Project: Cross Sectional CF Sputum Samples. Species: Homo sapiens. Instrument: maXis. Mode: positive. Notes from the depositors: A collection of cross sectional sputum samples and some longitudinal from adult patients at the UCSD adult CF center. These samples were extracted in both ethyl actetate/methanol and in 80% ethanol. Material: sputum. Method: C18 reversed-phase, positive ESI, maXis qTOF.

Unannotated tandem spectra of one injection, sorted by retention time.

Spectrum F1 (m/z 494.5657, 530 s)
Product m/z	Int.
124.939	132
219.173	139
232.983	148
242.286	123
251.040	118
252.046	120
259.962	152
261.930	118
307.111	116
309.117	120
364.173	177
373.283	166
435.353	125
494.563	1000

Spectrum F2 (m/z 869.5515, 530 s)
Product m/z	Int.
73.071	108
232.083	129
245.948	126
263.951	121
337.102	225
338.108	128
420.088	142
480.825	105
550.534	107
553.255	1000
554.259	322
601.723	124
726.939	107
810.504	136

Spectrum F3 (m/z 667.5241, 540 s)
Product m/z	Int.
146.982	231
162.132	162
184.078	144
233.077	216
284.915	144
327.228	856
365.295	254
387.280	141
486.427	739
597.017	151
607.227	144
610.413	741
611.423	198
667.528	1000

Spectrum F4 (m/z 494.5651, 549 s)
Product m/z	Int.
115.042	110
162.051	127
168.140	130
179.143	119
184.071	190
199.174	147
242.284	209
253.056	123
349.148	119
363.182	110
363.811	108
420.239	114
424.148	151
494.567	1000

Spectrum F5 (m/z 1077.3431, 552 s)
Product m/z	Int.
672.783	91
725.555	1000
725.681	122
726.495	95
726.567	156
726.661	97
727.567	215
747.547	93
778.531	101
784.517	91
809.308	118
842.573	86
959.477	106
1043.313	103

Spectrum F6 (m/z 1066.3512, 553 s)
Product m/z	Int.
122.047	123
184.074	583
186.090	137
221.196	119
412.871	140
440.227	144
664.589	135
666.474	135
703.570	1000
704.585	444
705.576	251
725.553	711
726.551	433
930.416	128

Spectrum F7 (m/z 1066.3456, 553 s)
Product m/z	Int.
184.037	173
184.075	357
426.247	173
701.335	134
702.209	142
703.017	129
703.575	798
704.578	593
705.575	323
725.555	1000
726.565	483
727.560	423
826.494	139
1030.663	131

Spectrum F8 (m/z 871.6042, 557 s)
Product m/z	Int.
84.055	152
184.073	433
389.287	138
539.147	141
542.488	163
544.510	129
580.760	143
619.480	152
655.386	154
666.475	342
704.557	131
725.550	1000
726.560	667
727.562	179

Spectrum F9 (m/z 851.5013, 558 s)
Product m/z	Int.
123.115	183
146.979	245
184.043	136
184.074	1000
185.077	228
477.075	146
666.481	245
667.486	257
667.611	144
671.497	138
714.239	163
725.554	422
726.559	327
808.003	187

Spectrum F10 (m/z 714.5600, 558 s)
Product m/z	Int.
71.949	41
102.068	41
184.073	1000
185.078	115
529.580	45
544.500	57
571.496	52
575.504	96
576.499	59
666.486	183
667.480	89
703.572	169
704.573	59

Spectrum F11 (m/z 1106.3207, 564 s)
Product m/z	Int.
452.287	145
666.486	147
703.568	226
725.558	1000
726.563	515
727.556	261
737.914	137
785.517	109
796.549	135
843.467	99
861.524	114
911.491	107
929.530	102
1081.827	102

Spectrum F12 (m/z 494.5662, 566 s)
Product m/z	Int.
98.063	121
111.115	81
140.065	94
195.121	75
205.021	88
242.249	88
242.281	78
253.031	91
298.313	81
309.163	125
364.175	75
455.409	80
488.422	83
494.567	1000
